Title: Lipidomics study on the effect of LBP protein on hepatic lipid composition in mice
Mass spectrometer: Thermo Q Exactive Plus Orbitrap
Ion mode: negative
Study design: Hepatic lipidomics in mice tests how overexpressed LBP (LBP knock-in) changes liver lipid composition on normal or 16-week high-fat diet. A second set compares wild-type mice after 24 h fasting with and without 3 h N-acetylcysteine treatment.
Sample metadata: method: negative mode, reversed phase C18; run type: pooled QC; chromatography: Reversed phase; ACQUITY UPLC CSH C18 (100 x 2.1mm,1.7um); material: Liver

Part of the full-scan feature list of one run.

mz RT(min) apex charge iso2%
682.5919 13.98 2.4e5 - -
712.5787 13.98 2.3e5 - -
683.5950 13.98 1.9e5 - -
294.1790 13.98 1.9e5 - -
659.5398 13.98 1.8e5 - -
235.9258 13.98 1.7e5 - -
236.1051 13.98 1.6e5 - -
1085.7794 13.98 1.0e5 1 39
435.8938 13.98 9.3e4 - -
664.6259 13.98 8.5e4 - -
779.5989 14.01 2.8e5 1 13
723.4880 14.01 1.5e5 1 -
361.1634 14.01 1.1e5 - -
887.7231 14.03 7.8e5 1 17
955.7108 14.03 1.2e5 1 -
1030.7857 14.06 2.4e5 1 28
900.7150 14.08 1.0e5 1 -
708.6514 14.10 2.4e5 - -
668.6126 14.13 1.9e5 1 -
678.6414 14.15 9.8e5 1 -
648.6304 14.15 3.2e5 - -
734.6491 14.15 2.3e5 - -
694.5792 14.15 1.4e5 - -
732.6630 14.15 7.9e4 - -
672.6087 14.17 8.8e5 1 37
699.6257 14.17 4.9e5 1 -
796.6135 14.17 4.9e5 1 20
750.6231 14.17 4.7e5 1 -
980.7712 14.17 1.2e5 1 -
652.6255 14.20 5.9e5 1 14
642.5968 14.20 8.2e4 - -
710.6232 14.22 8.5e5 - -
737.6449 14.22 4.3e5 - -
834.6296 14.22 4.1e5 1 -
788.6411 14.22 3.2e5 1 16
726.6611 14.27 4.6e5 1 -
828.6498 14.27 3.5e5 1 -
738.6610 14.29 4.2e5 1 -
811.6197 14.29 3.4e5 - -
1011.7642 14.29 1.6e5 - -
223.1336 14.29 9.1e4 - -
733.6450 14.31 1.1e6 1 19
316.9477 14.31 6.4e5 - -
1334.2439 14.31 5.0e5 1 67
384.9353 14.31 4.8e5 - -
942.8152 14.31 4.3e5 1 -
452.9227 14.31 3.9e5 - -
694.3159 14.31 3.8e5 - -
730.5560 14.31 3.7e5 - -
1306.2535 14.31 3.5e5 1 -
731.5552 14.31 3.4e5 1 -
728.5551 14.31 3.3e5 1 -
722.6307 14.31 2.7e5 1 -
520.9096 14.31 2.7e5 - -
807.6215 14.31 2.4e5 - -
378.9181 14.31 2.3e5 - -
724.6428 14.31 2.0e5 1 -
884.7176 14.31 2.0e5 - -
301.2179 14.31 2.0e5 - -
914.7850 14.31 1.9e5 - -
748.5574 14.31 1.5e5 1 -
789.5603 14.31 1.5e5 - -
707.6102 14.31 1.4e5 - -
306.9190 14.31 1.2e5 - -
229.1443 14.31 1.1e5 - -
335.0513 14.31 8.3e4 - -
332.9216 14.31 8.2e4 - -
301.2250 14.34 4.4e5 - -
776.5406 14.34 4.0e5 1 -
736.6470 14.34 3.6e5 - -
806.6216 14.34 2.8e5 - -
201.1127 14.34 1.8e5 - -
745.6464 14.34 1.7e5 - -
752.5968 14.34 1.6e5 - -
446.9060 14.34 1.5e5 - -
283.2639 14.34 1.4e5 - -
214.9987 14.34 1.2e5 - -
536.8846 14.34 1.1e5 - -
514.8931 14.34 1.0e5 - -
207.1385 14.34 9.7e4 - -
209.0813 14.34 9.2e4 - -
793.5554 14.36 3.2e5 1 -
283.1914 14.36 2.0e5 - -
732.6618 14.36 1.8e5 - -
227.1285 14.36 1.5e5 - -
781.6741 14.36 1.5e5 - -
442.8944 14.36 1.5e5 - -
202.1537 14.36 1.4e5 - -
257.9390 14.36 1.2e5 - -
238.9314 14.36 8.2e4 - -
328.2363 14.36 8.1e4 - -
756.6721 14.38 1.5e5 - -
588.8980 14.40 1.6e5 - -
1543.9636 14.40 1.5e5 - -
1037.7798 14.42 2.1e5 1 -
988.7754 14.42 1.2e5 1 -
698.6131 14.45 2.3e5 1 -
811.5333 14.47 8.5e4 - -
1056.8048 14.49 1.2e5 1 -
794.6224 14.52 9.8e5 1 20
